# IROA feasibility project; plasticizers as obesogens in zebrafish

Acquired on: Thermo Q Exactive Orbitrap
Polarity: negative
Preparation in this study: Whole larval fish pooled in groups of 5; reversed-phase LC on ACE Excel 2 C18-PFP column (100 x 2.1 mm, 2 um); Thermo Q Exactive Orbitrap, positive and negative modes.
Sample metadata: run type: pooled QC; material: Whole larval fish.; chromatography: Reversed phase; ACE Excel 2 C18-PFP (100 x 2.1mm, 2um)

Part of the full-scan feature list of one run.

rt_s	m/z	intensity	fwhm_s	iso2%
592	425.216	5.2e5	2	6
592	285.065	5.1e5	2	-
592	174.056	3.6e5	2	-
592	447.198	2.3e5	2	-
592	237.089	1.6e5	2	46
592	441.182	1.4e5	2	-
592	139.113	1.0e5	2	-
592	463.160	9.8e4	2	-
592	299.090	9.7e4	2	-
592	469.180	7.9e4	2	-
592	271.118	6.7e4	5	-
592	201.411	1.6e5	2	-
592	183.103	1.4e5	2	-
592	130.066	1.4e5	2	-
592	257.139	1.3e5	3	-
592	259.072	1.1e5	2	27
592	200.812	9.2e4	2	-
592	353.054	9.2e4	3	-
592	162.839	7.4e4	3	-
592	234.113	6.5e4	2	-
592	291.082	2.9e5	3	-
592	352.087	5.2e5	2	4
592	498.288	8.4e4	2	-
593	275.023	7.3e4	2	-
593	234.077	6.6e4	3	-
593	187.134	2.5e5	2	-
593	214.144	2.4e5	3	-
594	331.139	1.0e5	2	-
594	89.024	1.2e5	10	-
594	397.180	4.5e5	3	33
594	475.194	1.9e5	3	5
594	424.198	1.1e5	3	-
594	307.028	1.0e5	2	-
594	158.979	1.0e5	17	-
594	293.101	7.5e4	2	-
594	146.939	9.5e4	18	-
595	183.066	1.2e5	2	-
595	437.162	8.2e4	2	-
595	151.040	1.6e5	2	-
596	242.943	2.2e5	7	-
596	164.927	1.5e5	8	-
596	239.001	8.1e4	2	-
596	464.303	1.6e5	2	4
596	305.088	3.2e5	2	1
596	209.036	3.2e5	2	-
596	169.087	2.0e5	2	-
596	226.027	1.4e5	2	-
596	313.120	8.2e4	2	-
596	199.008	8.0e4	2	36
597	277.024	1.1e5	2	-
597	193.050	7.5e4	2	-
597	269.013	7.0e4	2	53
597	150.002	3.9e5	2	5
597	140.043	4.1e5	3	-
597	241.106	1.3e5	3	-
597	227.038	4.7e5	2	4
597	259.028	1.6e5	2	-
598	526.249	1.0e5	2	11
598	298.060	1.5e5	2	52
598	347.124	4.6e5	3	-
598	236.089	4.0e5	2	-
598	194.983	1.8e5	3	32
598	266.983	1.2e5	2	-
598	273.134	8.5e4	3	-
598	304.079	7.3e4	3	-
598	409.223	6.6e4	2	-
598	222.001	2.6e5	3	-
598	178.051	9.3e4	2	-
599	272.999	3.2e5	2	-
599	185.082	3.1e5	3	-
599	92.007	9.3e4	27	-
599	331.139	2.5e5	2	-
599	440.133	3.7e5	1	-
600	214.144	4.1e5	2	-
600	227.129	3.1e5	2	-
600	273.171	1.4e5	1	-
600	365.097	1.5e5	3	-
600	350.112	8.1e4	3	-
600	365.144	7.0e4	2	-
600	352.086	3.0e5	2	-
600	886.335	2.7e5	2	13
600	378.095	2.2e5	3	-
600	319.129	1.0e5	4	-
601	316.095	4.8e5	2	31
601	107.049	3.5e5	2	-
601	360.100	1.6e5	2	-
601	410.076	3.4e5	3	-
601	222.113	3.1e5	2	-
601	880.321	1.6e5	2	-
601	599.201	8.8e4	2	-
601	645.199	1.1e5	2	-
601	205.733	1.0e5	2	-
601	280.604	6.6e4	2	-
601	345.191	8.1e4	2	-
601	257.012	8.7e4	1	-
602	338.078	2.3e5	4	40
602	239.093	1.8e5	2	-
602	171.103	3.9e5	3	-
602	416.092	2.2e5	4	-
602	161.022	1.0e5	2	-
602	440.133	9.0e4	1	-
602	228.160	2.5e5	2	-
602	179.071	7.4e4	3	-
603	225.113	4.1e5	3	-
603	205.012	1.2e5	6	-
603	185.118	9.1e4	2	-
603	222.002	6.5e4	3	-
603	297.040	1.6e5	2	-
603	371.190	1.1e5	2	8
604	200.129	4.4e5	2	-
604	281.621	8.8e4	3	-
604	527.213	1.7e5	2	6
604	347.243	1.2e5	2	-
604	89.024	1.1e5	30	-
605	403.197	1.3e5	2	-
605	415.196	9.7e4	2	-
605	353.123	8.2e4	2	-
605	178.051	7.0e4	3	-
606	405.191	3.5e5	2	5
606	395.164	1.5e5	2	33
606	361.140	1.5e5	2	4
606	473.177	7.5e4	2	10
606	242.943	2.3e5	25	-
606	146.961	1.1e5	25	-
606	257.012	6.5e4	2	9
606	257.139	3.7e5	3	-
606	205.051	8.2e4	3	-
607	164.927	1.4e5	25	-
608	239.129	1.2e5	3	-
608	83.024	1.0e5	49	-
608	371.190	2.9e5	2	6
608	415.216	6.8e4	2	-
608	213.114	2.2e5	7	-
608	218.082	6.7e4	2	-
609	257.080	4.5e5	2	2
609	319.050	7.0e4	2	-
609	281.103	4.1e5	2	2
609	227.129	2.1e5	3	-
610	273.134	4.0e5	2	2
610	158.979	9.0e4	42	-
611	515.288	7.7e4	2	-
611	488.193	9.3e4	3	-
611	367.130	7.0e4	2	-
612	183.103	8.4e4	4	-
612	234.984	1.0e5	2	35
612	269.139	8.1e4	2	-
612	245.139	7.2e4	6	-
612	313.165	1.0e5	2	-
612	271.154	9.1e4	2	-
612	295.131	2.6e5	2	33
612	395.131	1.8e5	2	-
612	389.114	1.7e5	2	-
612	317.112	1.3e5	2	31
612	541.301	9.0e4	2	-
613	359.080	9.6e4	2	-
613	285.134	1.2e5	2	-
614	241.054	2.8e5	2	4
614	215.128	9.3e4	3	-
614	112.989	6.6e4	3	-
614	227.129	2.3e5	2	-
614	613.358	1.8e5	2	8
614	347.243	9.4e4	3	-
615	257.139	1.4e5	3	-
615	333.206	2.7e5	2	3
616	313.165	8.2e4	3	-
616	317.196	7.1e4	2	-
616	159.103	3.6e5	5	-
616	345.154	2.1e5	2	-
616	464.303	9.7e4	2	8
617	309.100	3.4e5	2	4
617	213.114	2.7e5	3	-
617	138.019	2.0e5	3	-
617	327.143	1.6e5	3	-
618	528.265	3.9e5	2	8
619	185.118	1.6e5	3	-
620	248.960	1.1e5	24	-
620	104.954	6.9e4	24	-
620	102.956	1.9e5	25	-
620	417.213	1.6e5	2	5
620	455.156	1.5e5	3	4
620	183.103	1.3e5	3	-
620	345.227	7.5e4	2	-
621	177.055	1.4e5	2	-
621	327.143	1.3e5	2	-
621	550.244	6.7e4	2	-
622	129.976	7.4e4	23	-
622	303.181	3.5e5	3	3
622	399.162	8.3e4	2	-
622	248.130	6.6e4	3	-
623	173.118	1.0e5	3	-
623	367.137	2.0e5	2	-
623	287.151	9.2e4	3	-
623	371.190	4.3e5	2	5
623	375.166	2.0e5	2	-
623	464.303	1.2e5	2	7
623	333.206	6.9e4	2	-
624	455.156	9.9e4	2	-
624	140.986	6.6e4	43	-
624	193.087	1.0e5	2	-
625	511.290	4.8e5	2	6
